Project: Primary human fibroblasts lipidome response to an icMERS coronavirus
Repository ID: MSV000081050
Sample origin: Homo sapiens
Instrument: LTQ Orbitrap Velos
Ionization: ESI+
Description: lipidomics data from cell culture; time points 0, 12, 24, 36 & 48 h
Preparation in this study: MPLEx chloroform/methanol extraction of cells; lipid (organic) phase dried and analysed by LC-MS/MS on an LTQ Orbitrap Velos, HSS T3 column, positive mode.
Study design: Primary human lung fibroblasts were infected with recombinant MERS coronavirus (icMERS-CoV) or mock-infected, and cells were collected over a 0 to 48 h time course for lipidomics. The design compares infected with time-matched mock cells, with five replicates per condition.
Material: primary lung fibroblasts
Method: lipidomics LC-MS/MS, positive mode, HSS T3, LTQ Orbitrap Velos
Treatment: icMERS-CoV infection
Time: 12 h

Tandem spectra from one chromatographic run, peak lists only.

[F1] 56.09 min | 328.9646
# peak_mz Int.
96.0745 0.04
97.0865 0.05
98.9822 0.02
109.0248 0.02
133.0866 0.02
165.2030 0.02
174.9989 0.17
177.0408 0.07
179.0306 0.02
187.2087 0.07
194.1115 0.03
201.2171 0.02
203.1039 0.02
219.2404 0.02
251.0395 0.48
252.1127 0.06
252.9663 1.00
255.2791 0.05
267.3233 0.04
268.2445 0.10
269.2407 0.08
273.1537 0.06
282.2838 0.07
283.1505 0.03
284.2848 0.04
310.3639 0.11
311.2671 0.23
312.2327 0.14

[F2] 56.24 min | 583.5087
# peak_mz Int.
135.0226 0.04
156.9912 0.04
171.1074 0.03
187.0740 0.03
199.1851 0.03
201.1216 0.06
203.1358 0.10
259.2305 0.03
261.2336 0.07
267.2122 0.06
269.1989 0.23
271.3112 0.06
277.3414 0.09
279.2569 1.00
285.2431 0.16
287.3071 0.04
326.4034 0.06
425.5045 0.06
471.4632 0.06
481.4788 0.03
491.5215 0.17
493.5371 0.03
509.5902 0.09
527.4070 0.77
547.5482 0.09
564.7424 0.04
565.5873 0.62
566.6193 0.05

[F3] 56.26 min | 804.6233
# peak_mz Int.
95.0853 0.01
97.1008 0.01
109.1008 0.02
124.9998 0.03
146.9818 0.17
184.0735 1.00
185.0765 0.01
313.2733 0.03
489.2376 0.02
599.5015 0.05
605.5468 0.02
619.5679 0.07
621.4851 0.27
663.5300 0.02
745.4734 0.03

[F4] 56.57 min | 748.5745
# peak_mz Int.
184.0187 1.00
184.9886 0.26
185.9913 0.08
364.2809 0.16
385.2963 0.07
607.6359 0.02
623.5682 0.03
624.6206 0.06
625.6639 0.01
704.5811 0.06
705.5805 0.11
730.6134 0.04

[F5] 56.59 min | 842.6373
# peak_mz Int.
184.0356 0.01
655.9855 0.01
657.0178 0.07
657.6780 1.00
659.7736 0.02
701.8274 0.03
782.6711 0.03
783.5991 0.15
784.6877 0.12
824.6746 0.02

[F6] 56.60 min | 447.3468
# peak_mz Int.
85.0679 0.24
99.0485 0.16
141.0655 0.79
148.9749 0.05
166.9935 0.01
286.9373 0.01
289.1194 1.00
307.1973 0.34
429.4930 0.04
431.1587 0.05

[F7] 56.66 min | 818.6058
# peak_mz Int.
184.0217 1.00
184.9833 0.01
508.4532 0.02
633.7003 0.04
635.6230 0.05
677.6714 0.34
759.5827 0.27

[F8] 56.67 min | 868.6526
# peak_mz Int.
124.9992 0.03
162.9150 0.03
184.0734 1.00
185.0783 0.04
207.9997 0.04
243.1843 0.03
258.7466 0.04
264.0816 0.03
306.0069 0.15
307.2622 0.08
309.2766 0.09
316.2990 0.03
338.7102 0.04
390.6975 0.04
412.9109 0.03
470.2343 0.03
474.6708 0.03
478.3264 0.09
490.3291 0.13
504.3450 0.04
683.5978 0.17
685.5107 0.06
736.7998 0.03
775.3236 0.04

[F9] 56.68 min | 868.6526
# peak_mz Int.
184.0523 0.03
305.2759 0.02
306.0918 0.03
307.2690 0.02
309.3432 0.05
414.4175 0.02
476.5394 0.02
478.5140 0.08
490.4171 0.07
491.4664 0.02
504.4655 0.04
563.7178 0.02
589.8293 0.02
600.4224 0.03
601.5049 0.02
612.3376 0.08
681.8991 0.02
682.7660 0.03
683.7238 1.00
716.7122 0.02
727.7095 0.26
770.8558 0.02
781.5729 0.03
808.6292 0.26
809.6606 0.17
810.7143 0.66
850.7672 0.07
851.6661 0.03

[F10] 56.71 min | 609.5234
# peak_mz Int.
135.1562 0.07
137.1735 0.06
157.1047 0.06
161.0697 0.09
175.1528 0.07
201.1813 0.07
203.1971 0.09
213.1700 0.06
267.1884 0.06
269.2270 0.21
277.3130 0.07
279.2959 1.00
281.3046 0.06
285.2522 0.18
287.3405 0.13
301.3011 0.06
355.1130 0.55
451.4854 0.09
497.6609 0.08
517.6909 0.17
535.7051 0.10
551.6713 0.13
553.4844 0.09
573.6942 0.07
574.6227 0.06
590.9373 0.11
591.6683 0.57
592.7039 0.15

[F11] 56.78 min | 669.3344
# peak_mz Int.
179.1501 0.01
181.1448 0.01
277.2983 0.12
295.2993 1.00
340.0396 0.36
649.2091 0.01
650.5011 0.05
652.2458 0.95

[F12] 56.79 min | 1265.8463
# peak_mz Int.
552.4331 0.15
576.5458 0.07
601.6589 0.19
617.8170 0.15
633.9173 0.27
657.3801 0.08
734.7745 0.13
785.6231 0.07
795.0656 0.32
795.8237 0.16
812.7867 0.22
840.8392 0.29
941.2632 0.04
956.7261 0.18
958.0187 0.77
959.0203 1.00
974.9100 0.20
1039.3008 0.07
1040.2180 0.24
1082.4923 0.11
1103.9669 0.20
1104.7657 0.16
1131.0880 0.18

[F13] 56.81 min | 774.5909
# peak_mz Int.
184.0260 1.00
185.0071 0.26
185.9979 0.07
385.4666 0.02
390.3527 0.05
480.0286 0.01
632.6232 0.02
633.6917 0.03
649.6492 0.03
650.6343 0.06
730.6125 0.11
731.6998 0.09
756.6793 0.02

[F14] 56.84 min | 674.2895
# peak_mz Int.
94.8862 0.04
171.0236 0.04
184.0711 0.05
265.7742 0.05
311.2581 0.66
364.2598 0.07
427.1135 0.04
574.8985 0.04
645.0814 0.04
656.8135 0.04
674.2899 1.00

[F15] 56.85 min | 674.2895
# peak_mz Int.
322.3058 0.01
336.3405 0.07
342.1277 0.02
352.3490 0.01
362.3909 0.04
364.3174 1.00
365.3672 0.03
393.4614 0.02
474.4675 0.03
501.6572 0.01
523.7448 0.01
545.6533 0.02
570.7917 0.01
586.7206 0.02
598.6944 0.02
600.8577 0.01
611.6484 0.02
613.8746 0.02
614.8380 0.03
616.6279 0.03
618.6143 0.02
628.7477 0.01
631.7558 0.02
638.7070 0.02
639.8490 0.02
655.8295 0.11
656.7396 0.51
657.6492 0.21

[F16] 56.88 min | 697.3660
# peak_mz Int.
184.0521 0.02
283.3168 0.01
323.2932 0.01
371.3670 0.02
433.3689 0.01
468.4213 0.02
469.4179 0.01
551.6824 0.02
571.6682 0.03
572.6872 0.10
573.6046 0.12
577.6254 0.16
594.8024 0.01
599.5844 1.00
600.6683 0.03
621.6229 0.01
638.5220 0.03
639.6671 0.02
641.6478 0.01
653.4145 0.02
662.8828 0.02
665.4746 0.01
669.9949 0.01
678.8990 0.03
679.8217 0.08
680.6693 0.04
682.5298 0.02
688.3176 0.02

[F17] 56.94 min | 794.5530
# peak_mz Int.
184.0051 0.53
184.9823 0.06
264.2610 0.09
527.4136 0.01
553.4568 0.01
611.6082 0.08
614.7197 0.15
616.7186 0.03
632.7184 0.04
651.6489 0.04
652.6992 0.22
653.6557 1.00
735.5785 0.41

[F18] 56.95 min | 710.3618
# peak_mz Int.
184.0555 0.06
185.0265 0.05
264.3235 0.08
325.2198 0.04
350.2620 0.06
385.3535 0.08
385.9896 0.03
420.3951 0.03
530.7737 0.06
532.6818 0.04
559.6899 0.04
563.4019 0.08
564.6971 0.21
572.5858 0.07
579.7390 0.04
585.6117 1.00
586.5775 0.95
612.8132 0.08
647.7251 0.08
650.3529 0.08
652.6649 0.08
654.5826 0.05
665.7489 0.05
667.7548 0.09
674.7476 0.03
691.8522 0.16
692.8421 0.25
693.7138 0.14

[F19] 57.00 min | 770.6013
# peak_mz Int.
184.0260 1.00
185.0049 0.21
186.0149 0.04
482.4667 0.01
483.4291 0.01
586.5892 0.03
587.6122 0.01
629.6458 0.01
709.8219 0.02
710.6033 0.15
711.5850 0.08
727.5146 0.02

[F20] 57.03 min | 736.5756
# peak_mz Int.
124.9999 0.03
184.0735 1.00
185.0770 0.25
186.0778 0.10

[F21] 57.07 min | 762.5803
# peak_mz Int.
184.0124 1.00
185.0061 0.24
186.0032 0.07
378.2822 0.31
385.2872 0.10
744.6992 0.06

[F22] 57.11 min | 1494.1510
# peak_mz Int.
734.6823 0.92
735.6650 0.79
748.6589 0.14
749.6792 0.12
760.6821 1.00
761.6564 0.90
762.5106 0.02
774.6909 0.14
775.6632 0.12
820.7405 0.01
845.8134 0.01
846.8237 0.01
917.6609 0.06
918.7161 0.05
943.6869 0.05
944.7903 0.06
1435.2722 0.01
1436.1572 0.10

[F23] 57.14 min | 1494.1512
# peak_mz Int.
734.7282 0.95
735.6876 0.06
748.7319 0.14
760.7271 1.00
761.7060 0.08
774.7145 0.14
775.7328 0.01
819.7877 0.01
845.8351 0.01
858.7205 0.01
917.7803 0.06
943.7611 0.06
1435.2496 0.06

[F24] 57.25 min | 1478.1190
# peak_mz Int.
716.7910 0.01
718.6863 1.00
732.7295 0.11
734.7592 0.07
744.7382 0.11
748.7864 0.01
758.7125 0.02
760.7094 0.61
761.7656 0.03
762.7349 0.01
774.7080 0.14
803.9122 0.01
884.8186 0.01
901.8065 0.04
917.8662 0.01
943.7356 0.08
1419.2363 0.06

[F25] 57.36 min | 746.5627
# peak_mz Int.
184.0164 0.52
184.9794 0.02
603.6572 0.10
604.6642 0.26
605.6101 1.00

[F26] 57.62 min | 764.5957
# peak_mz Int.
124.9999 0.04
127.0039 0.01
184.0735 1.00
185.0770 0.42
186.0778 0.41
187.0813 0.09
188.0819 0.01

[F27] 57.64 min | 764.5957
# peak_mz Int.
184.0252 1.00
184.9980 0.53
185.9956 0.55
187.0686 0.14
188.1583 0.02
378.3429 0.06
387.3924 0.05
404.3900 0.02
460.4020 0.01
479.3741 0.01
480.2946 0.03
499.5327 0.02
507.4240 0.01
508.5648 0.01
524.5513 0.01
526.5010 0.01
623.6293 0.05
666.5871 0.01
705.6818 0.08
746.5793 0.05

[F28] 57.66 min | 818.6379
# peak_mz Int.
183.9913 0.55
184.9291 0.01
478.4166 0.01
504.5282 0.02
550.4739 0.01
552.4718 0.03
554.4280 0.01
633.6954 0.26
635.7734 0.02
676.3245 0.01
677.6324 0.29
678.2814 0.02
721.0834 0.01
758.7734 0.04
759.6507 0.27
760.6791 1.00
775.6943 0.02
800.8096 0.02
801.7292 0.01

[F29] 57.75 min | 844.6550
# peak_mz Int.
183.9860 0.13
478.4526 0.03
497.3789 0.01
504.4062 0.03
505.4581 0.02
506.5063 0.01
560.1971 0.01
562.2837 0.01
577.5972 0.01
657.6635 0.02
658.7693 0.06
659.6980 0.63
703.6549 0.56
721.6229 0.01
746.7057 0.03
766.7848 0.01
782.8371 0.02
784.6314 0.08
785.6014 0.43
786.7418 1.00
787.6924 0.01
798.8222 0.02
801.5947 0.01
815.6295 0.02
826.8132 0.08
827.6940 0.01
835.1752 0.01
836.2042 0.01

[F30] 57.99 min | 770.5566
# peak_mz Int.
184.0090 0.19
185.0747 0.02
627.6523 0.05
628.6999 0.19
629.6458 1.00
630.4616 0.01
711.5900 0.03

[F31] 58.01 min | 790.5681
# peak_mz Int.
120.9661 0.08
124.9998 0.04
146.9817 0.02
164.0084 0.13
184.0735 1.00
185.0770 0.35
186.0778 0.30
187.0814 0.05
341.3052 0.04
461.2645 0.01
463.2250 0.02
607.5079 0.01
627.5335 0.07
649.5174 0.29
731.5024 0.02
747.5005 0.02

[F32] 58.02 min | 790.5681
# peak_mz Int.
184.0364 1.00
185.0290 0.38
186.0268 0.31
187.0298 0.06
504.4490 0.01
506.4871 0.02
523.5012 0.01
524.4922 0.01
525.5576 0.02
605.6655 0.33
609.7567 0.02
610.7205 0.02
627.6827 0.01
649.6391 0.89
667.6370 0.06
731.6322 0.25
746.6364 0.02
747.6463 0.87
772.7350 0.01

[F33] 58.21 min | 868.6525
# peak_mz Int.
94.1143 0.02
160.8171 0.02
172.8501 0.03
184.0734 1.00
186.9155 0.03
207.9981 0.04
266.0635 0.03
308.1099 0.03
504.3438 0.17
581.6677 0.02
628.7968 0.03
683.5973 0.16
685.4158 0.50
832.9509 0.03

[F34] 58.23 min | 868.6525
# peak_mz Int.
184.0894 0.03
401.0004 0.01
469.4107 0.01
478.3891 0.02
490.4679 0.01
504.4776 0.14
510.5368 0.02
516.4045 0.01
586.3539 0.05
603.6190 0.04
661.8790 0.02
681.6871 0.02
683.6459 1.00
684.3648 0.01
685.5281 0.17
686.5449 0.01
687.4814 0.01
727.6646 0.04
728.7374 0.01
783.6243 0.08
808.6129 0.09
809.5596 0.26
810.7542 0.64
821.6960 0.02
822.7455 0.03
825.5287 0.06
826.7335 0.01
850.7982 0.07

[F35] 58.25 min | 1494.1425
# peak_mz Int.
707.7532 0.02
732.8782 0.03
733.9568 0.07
734.6798 0.89
748.6573 0.17
760.6694 1.00
761.6699 0.05
762.6829 0.02
774.6822 0.14
787.7747 0.01
788.8066 0.01
819.8745 0.01
845.7899 0.01
884.6830 0.01
917.8281 0.06
943.7347 0.06
1435.1844 0.06

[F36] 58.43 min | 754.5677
# peak_mz Int.
163.9229 0.01
267.2543 0.04
364.3031 0.79
365.2788 1.00
366.2633 0.47
389.3422 0.25
390.3323 0.45
391.3262 0.33
392.4126 0.01
571.5790 0.01
591.7497 0.01
613.6376 0.20
631.6344 0.01
694.5893 0.02
695.5696 0.14
711.5363 0.21
735.7059 0.05
736.6531 0.29

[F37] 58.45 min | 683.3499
# peak_mz Int.
235.2463 0.01
283.3366 0.01
291.2941 0.14
309.2938 1.00
340.0114 0.35
397.4112 0.01
429.2439 0.02
455.5375 0.01
459.2787 0.03
504.3556 0.01
515.5229 0.03
523.5400 0.01
536.8029 0.02
552.7540 0.03
559.7111 0.02
563.6450 0.01
570.6703 0.02
584.5661 0.01
585.6470 0.01
625.6431 0.02
626.7104 0.02
627.6078 0.10
646.7753 0.02
647.8575 0.06
664.1702 0.04
664.9348 0.16
666.2137 0.79
666.9512 0.01

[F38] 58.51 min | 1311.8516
# peak_mz Int.
553.2785 0.07
604.8458 0.24
622.4650 0.11
676.5909 0.21
708.1793 0.09
732.4484 0.10
748.8154 0.06
760.7875 1.00
768.6479 0.10
782.6449 0.11
785.3195 0.13
786.7701 0.32
787.9179 0.37
788.8633 0.09
808.8511 0.06
905.7814 0.16
928.7547 0.10
975.7036 0.10
987.5465 0.18
1005.9494 0.14
1027.7583 0.13
1055.7316 0.06
1091.0337 0.38
1150.0939 0.16
1178.0294 0.12
1252.2727 0.07
1294.1250 0.35
1303.4194 0.20

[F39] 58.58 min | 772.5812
# peak_mz Int.
183.9683 0.27
603.6594 0.01
629.6741 0.09
630.7255 0.29
631.6299 1.00
712.5601 0.01
713.5585 0.01
729.5815 0.01

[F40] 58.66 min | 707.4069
# peak_mz Int.
165.1500 0.01
184.0014 0.41
184.9447 0.04
251.2628 0.01
322.0208 0.36
333.3681 0.28
351.3694 1.00
687.9739 0.02
688.6744 0.02
689.6860 0.13
690.4432 0.45

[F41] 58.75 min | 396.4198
# peak_mz Int.
83.0195 0.05
97.1098 0.05
142.0999 0.07
143.1049 0.05
151.0943 0.08
164.2068 0.05
177.1195 0.06
194.2109 0.12
208.1010 0.07
260.1476 0.07
275.1527 0.05
276.3394 0.06
277.1253 0.05
287.1953 0.05
293.3081 0.06
336.1680 0.06
343.9448 0.11
351.0691 0.15
354.3095 0.14
365.1530 0.05
373.0291 0.10
378.3808 1.00
379.3067 0.61

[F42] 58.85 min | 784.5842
# peak_mz Int.
184.0349 0.43
578.6747 0.01
599.6583 0.04
600.6396 0.17
601.6437 0.07
642.8081 0.02
643.7004 0.07
723.6870 0.10
724.6352 1.00
725.6054 0.46

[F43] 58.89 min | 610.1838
# peak_mz Int.
147.0657 0.03
149.0450 0.19
167.0556 0.03
221.0845 0.33
225.0431 0.03
239.0952 0.12
266.9992 0.10
268.9785 0.01
281.0514 0.21
285.0098 0.31
299.0620 0.18
326.9660 0.03
339.0392 0.01
341.0179 0.01
344.9769 0.06
355.0703 1.00
373.0807 0.01
400.9849 0.16
415.0371 0.10
418.9955 0.06
489.0559 0.02

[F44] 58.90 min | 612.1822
# peak_mz Int.
147.0658 0.05
149.0449 0.26
151.0416 0.05
221.0844 0.34
222.0852 0.10
223.0809 0.14
239.0951 0.14
241.0914 0.06
266.9996 0.08
268.9959 0.05
281.0511 0.17
282.0515 0.07
283.0484 0.13
285.0096 0.23
286.0100 0.11
287.0066 0.17
299.0618 0.15
300.0622 0.06
301.0590 0.13
355.0702 0.67
356.0707 0.49
357.0677 1.00
400.9840 0.06
401.9849 0.06
402.9825 0.18
416.0367 0.04
417.0352 0.13
420.9930 0.08

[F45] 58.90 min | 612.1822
# peak_mz Int.
221.0871 0.04
222.1774 0.02
223.1028 0.02
267.0627 0.01
281.0643 0.04
282.0826 0.02
283.0862 0.04
299.0886 0.01
301.0419 0.01
355.1615 0.63
356.1534 0.48
357.1241 1.00
371.1912 0.03
372.1771 0.02
373.1436 0.06
417.1261 0.01
491.2390 0.01
578.3818 0.01
579.2189 0.08
594.2025 0.01
595.2833 0.04

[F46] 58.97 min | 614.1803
# peak_mz Int.
149.0447 0.21
151.0416 0.13
221.0844 0.25
222.0847 0.12
223.0807 0.21
239.0949 0.09
241.0920 0.10
268.9963 0.07
281.0513 0.08
282.0520 0.06
283.0486 0.18
285.0094 0.13
286.0096 0.10
287.0067 0.26
288.0072 0.08
299.0617 0.09
301.0588 0.17
302.0602 0.07
355.0702 0.23
356.0705 0.29
357.0677 1.00
358.0678 0.50
359.0655 0.59
402.9822 0.13
403.9825 0.07
404.9817 0.12
417.0348 0.09
419.0329 0.09

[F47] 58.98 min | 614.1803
# peak_mz Int.
221.1609 0.02
222.1382 0.01
223.1273 0.04
269.0269 0.01
281.0941 0.02
282.0875 0.02
283.1012 0.05
284.1143 0.02
285.1336 0.01
355.1377 0.20
356.1573 0.28
357.1377 1.00
358.1326 0.48
359.1261 0.65
371.2594 0.01
373.1617 0.05
374.1134 0.02
375.1507 0.04
417.1660 0.01
419.1589 0.01
493.2187 0.02
580.3749 0.01
581.2521 0.09
597.0928 0.07

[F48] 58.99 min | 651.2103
# peak_mz Int.
187.1465 0.04
221.1754 0.06
283.3287 0.04
300.7961 0.04
311.2608 0.04
330.2593 0.04
339.4144 0.10
425.8285 0.04
427.4210 0.04
486.6826 0.05
493.6504 0.04
497.6011 0.03
505.6797 0.04
508.8058 0.06
509.8185 0.05
515.1462 0.05
590.6725 0.11
593.7041 0.14
595.5217 0.18
604.8538 0.05
606.6362 0.06
608.8433 0.04
615.4683 0.15
622.6447 0.04
632.7833 0.77
633.8035 1.00
634.6951 0.04
643.1532 0.06

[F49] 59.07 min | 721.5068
# peak_mz Int.
184.0303 1.00
185.0880 0.26
186.0440 0.03
256.2702 0.04
353.3373 0.02
401.3186 0.03
437.3784 0.03
481.6954 0.05
537.9876 0.02
566.8336 0.06
579.6855 0.19
580.6052 0.52
595.0110 0.02
597.6866 0.27
606.8034 0.21
616.8436 0.04
619.5258 0.02
621.9312 0.02
642.8976 0.03
643.5980 0.04
660.6672 0.04
661.7806 0.03
663.7013 0.21
675.6635 0.02
677.7474 0.06
686.5000 0.03
703.9038 0.21
704.8778 0.17

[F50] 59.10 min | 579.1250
# peak_mz Int.
151.0942 0.09
221.1141 0.46
222.0690 0.10
223.0593 0.31
239.1582 0.37
240.1476 0.16
241.1125 0.11
247.2310 0.20
265.2231 0.23
281.0470 0.12
283.0747 0.29
322.3848 0.10
355.0742 0.35
356.2621 0.13
357.1783 0.59
415.1359 0.19
416.0482 0.20
417.1060 0.95
490.1530 0.26
491.1325 0.46
497.6004 0.09
519.5133 0.18
534.8135 0.18
542.6309 0.10
543.6882 0.20
560.6867 1.00
561.5961 0.97
562.5530 0.12

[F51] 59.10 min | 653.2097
# peak_mz Int.
140.9877 0.08
163.1270 0.13
171.0827 0.12
179.1080 0.13
187.1555 0.07
199.0388 0.12
203.1887 0.11
211.1374 0.11
221.2584 0.11
241.0884 0.11
267.2965 0.07
271.2787 0.12
282.2570 0.14
325.3701 0.06
339.2808 0.07
341.2827 0.54
343.3420 0.11
369.3194 0.13
371.2825 0.10
465.5112 0.08
491.4002 0.07
595.5722 0.09
597.5594 0.12
607.5396 0.07
617.7986 0.08
634.6942 1.00
635.7560 0.90
636.6201 0.10
